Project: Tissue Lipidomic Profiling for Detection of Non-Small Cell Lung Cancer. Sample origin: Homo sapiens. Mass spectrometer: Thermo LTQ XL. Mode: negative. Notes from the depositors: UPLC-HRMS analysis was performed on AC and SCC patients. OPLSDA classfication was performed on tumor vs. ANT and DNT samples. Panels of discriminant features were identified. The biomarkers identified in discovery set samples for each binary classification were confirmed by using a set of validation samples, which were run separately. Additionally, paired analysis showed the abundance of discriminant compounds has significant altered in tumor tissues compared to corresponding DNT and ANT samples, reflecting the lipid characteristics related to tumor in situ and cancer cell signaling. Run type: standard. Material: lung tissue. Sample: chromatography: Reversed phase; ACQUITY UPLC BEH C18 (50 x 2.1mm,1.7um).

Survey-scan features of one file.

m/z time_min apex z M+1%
191.0455 13.75 2.9e4 - -
714.6215 13.77 5.0e4 - -
152.0636 13.77 4.0e4 - -
720.6114 13.77 3.9e4 - -
245.0708 13.77 3.7e4 - -
801.5725 13.77 3.4e4 - -
136.0394 13.77 3.2e4 - -
229.9160 13.77 3.1e4 - -
174.0302 13.79 4.7e4 - -
689.5850 13.79 4.7e4 - -
317.0506 13.79 4.3e4 - -
232.9310 13.79 3.7e4 - -
181.0860 13.79 3.0e4 - -
325.0780 13.81 5.7e4 - -
419.0395 13.81 5.5e4 - -
286.9701 13.81 4.4e4 - -
159.9782 13.81 4.2e4 - -
345.0618 13.81 3.6e4 - -
171.1019 13.81 3.0e4 - -
279.0098 13.83 3.9e4 - -
514.0649 13.83 3.9e4 - -
139.0027 13.83 3.7e4 - -
123.0188 13.83 3.6e4 - -
300.9025 13.83 3.6e4 - -
200.9544 13.83 3.5e4 - -
812.6233 13.83 3.5e4 - -
308.9518 13.85 4.9e4 - -
377.0616 13.85 4.2e4 - -
193.0293 13.85 4.1e4 - -
250.8475 13.85 3.8e4 - -
116.0341 13.85 3.6e4 - -
112.9978 13.85 3.2e4 - -
126.0185 13.85 3.2e4 - -
112.0028 13.87 4.8e4 - -
764.6028 13.87 4.7e4 - -
176.0457 13.87 4.3e4 - -
446.9066 13.87 4.3e4 - -
517.0732 13.87 3.5e4 - -
272.1072 13.87 2.7e4 - -
471.9837 13.89 5.6e4 - -
141.0196 13.89 5.5e4 - -
233.9304 13.89 4.8e4 - -
144.9225 13.89 4.1e4 - -
278.0397 13.89 3.8e4 - -
142.0499 13.91 5.0e4 - -
327.0714 13.91 4.2e4 - -
169.0864 13.91 3.3e4 - -
363.0101 13.93 4.0e4 - -
154.0400 13.93 2.9e4 - -
116.9196 13.93 2.8e4 - -
216.0071 13.95 5.3e4 - -
162.0300 13.95 4.7e4 - -
840.6555 13.95 4.6e4 - -
151.0392 13.95 4.0e4 - -
294.9520 13.95 3.4e4 - -
181.1376 13.97 5.6e4 - -
828.5934 13.97 5.3e4 1 69
150.0187 13.97 5.1e4 - -
467.0548 13.97 4.9e4 - -
149.0235 13.97 4.4e4 - -
186.0303 13.97 3.9e4 - -
129.0124 13.97 3.9e4 - -
182.0353 13.97 3.4e4 - -
736.6084 13.99 5.7e4 - -
515.9903 13.99 5.7e4 - -
396.1127 13.99 4.9e4 - -
224.9990 13.99 4.8e4 - -
159.0299 13.99 3.7e4 - -
249.1152 13.99 3.3e4 - -
159.8841 13.99 3.3e4 - -
293.0496 14.01 5.6e4 - -
141.0195 14.01 5.0e4 - -
101.9795 14.01 4.3e4 - -
472.0928 14.01 4.2e4 - -
792.8991 14.01 4.0e4 - -
163.0392 14.01 3.4e4 - -
134.8936 14.02 5.4e4 - -
702.6180 14.02 5.0e4 - -
439.0766 14.02 2.6e4 - -
154.0137 14.05 5.6e4 - -
120.0555 14.05 5.3e4 - -
219.0527 14.05 4.9e4 - -
233.9305 14.05 4.8e4 - -
748.6079 14.05 4.8e4 - -
728.5319 14.05 3.9e4 - -
529.0346 14.05 3.5e4 - -
742.6548 14.06 5.7e4 - -
758.6435 14.06 5.1e4 - -
127.0025 14.06 5.0e4 - -
331.9729 14.06 4.7e4 - -
505.0989 14.06 4.1e4 - -
271.2283 14.08 4.4e4 - -
176.0458 14.08 4.3e4 - -
131.0703 14.08 3.9e4 - -
182.0353 14.08 3.6e4 - -
168.9887 14.08 3.3e4 - -
178.8878 14.08 3.3e4 - -
448.0737 14.08 2.7e4 - -
534.9232 14.10 5.9e4 - -
111.0075 14.10 5.7e4 - -
